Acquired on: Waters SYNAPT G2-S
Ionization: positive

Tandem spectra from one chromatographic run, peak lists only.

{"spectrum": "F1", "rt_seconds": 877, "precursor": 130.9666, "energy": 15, "ions": {"120.840": 999}}

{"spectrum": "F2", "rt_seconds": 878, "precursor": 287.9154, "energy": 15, "ions": {"209.873": 999,"227.881": 479,"210.879": 453,"181.868": 403,"229.874": 380,"228.883": 353,"211.864": 344,"166.933": 319,"128.870": 269,"148.923": 269,"233.157": 269,"213.986": 235,"172.863": 185,"215.874": 185,"231.176": 185,"190.930": 168,"192.871": 168,"107.914": 160,"198.974": 160,"150.914": 151,"210.868": 151,"251.922": 151}}

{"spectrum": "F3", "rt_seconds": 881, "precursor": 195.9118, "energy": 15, "ions": {"117.933": 999,"157.085": 738,"118.921": 714,"113.962": 666,"156.091": 619,"107.076": 595,"161.200": 571,"161.881": 500,"181.886": 500,"139.053": 452,"121.951": 428,"140.019": 428,"145.941": 404,"152.041": 403,"132.954": 333}}

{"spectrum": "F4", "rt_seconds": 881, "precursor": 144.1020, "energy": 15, "ions": {"144.099": 999,"125.828": 327,"138.083": 163,"120.023": 157}}

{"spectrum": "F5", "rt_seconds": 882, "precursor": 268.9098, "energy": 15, "ions": {"170.977": 999,"211.883": 614,"210.868": 526,"151.920": 525,"172.086": 508,"148.920": 473,"174.902": 456,"133.914": 438,"164.940": 421,"210.925": 386,"209.874": 368,"190.891": 350,"117.910": 333,"220.811": 333,"126.874": 315,"221.019": 315,"168.923": 298,"228.890": 280,"111.892": 275,"132.900": 263,"141.894": 263,"187.882": 263}}

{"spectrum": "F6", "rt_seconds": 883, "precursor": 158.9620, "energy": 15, "ions": {"117.072": 999}}

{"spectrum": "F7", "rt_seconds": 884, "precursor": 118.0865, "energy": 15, "ions": {"116.089": 999,"100.178": 565,"115.306": 528,"115.614": 358}}

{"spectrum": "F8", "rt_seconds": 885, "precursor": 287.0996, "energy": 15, "ions": {"209.873": 999,"227.882": 217,"250.903": 175,"192.874": 164,"229.879": 151,"229.871": 121,"215.177": 118,"166.931": 107,"198.843": 107,"230.881": 107,"227.888": 99,"171.923": 99,"188.837": 95,"266.727": 91,"211.866": 89,"148.925": 87,"111.890": 80,"163.945": 80,"174.902": 80,"211.875": 79,"126.881": 76,"192.910": 76}}

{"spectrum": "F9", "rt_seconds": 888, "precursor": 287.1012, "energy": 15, "ions": {"209.872": 999,"227.882": 416,"250.897": 326,"183.145": 320,"192.871": 227,"113.907": 183,"246.895": 175,"128.870": 171,"226.251": 154,"244.943": 150,"202.874": 142,"124.080": 133,"210.268": 133,"232.744": 121,"202.231": 108,"250.907": 106,"148.926": 100,"192.864": 98,"165.915": 96,"168.929": 96,"210.877": 94,"125.054": 92}}

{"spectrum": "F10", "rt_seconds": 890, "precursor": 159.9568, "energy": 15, "ions": {"100.932": 999}}

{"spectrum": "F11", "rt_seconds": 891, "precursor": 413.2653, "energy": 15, "ions": {"413.270": 999,"218.865": 836,"266.836": 836,"288.792": 720,"396.795": 618,"311.837": 599,"286.794": 563,"328.821": 527,"307.297": 472,"267.848": 381,"300.822": 345,"309.799": 345,"267.810": 309,"284.853": 309,"294.804": 309,"339.827": 309,"288.783": 302,"312.802": 291,"295.856": 272,"281.802": 254,"373.771": 254}}

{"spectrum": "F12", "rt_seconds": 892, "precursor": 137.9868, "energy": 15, "ions": {"115.748": 999,"116.536": 624,"124.393": 496,"103.759": 474,"116.002": 450,"124.504": 400,"132.007": 400,"102.579": 375,"124.277": 375}}

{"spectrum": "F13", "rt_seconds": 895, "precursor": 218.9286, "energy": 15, "ions": {"136.931": 999,"118.921": 464,"156.048": 320,"178.082": 256,"204.084": 232,"165.924": 216,"196.922": 200,"201.045": 176,"128.062": 120,"140.958": 112,"146.919": 112,"149.905": 112,"151.905": 112}}

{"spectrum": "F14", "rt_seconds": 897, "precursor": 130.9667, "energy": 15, "ions": {"129.367": 999}}

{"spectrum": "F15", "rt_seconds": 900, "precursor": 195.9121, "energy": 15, "ions": {"138.953": 999,"153.912": 711,"183.198": 615,"150.936": 538,"176.903": 519,"111.861": 500,"138.925": 423,"118.923": 365,"170.916": 343,"120.942": 307,"158.970": 269}}
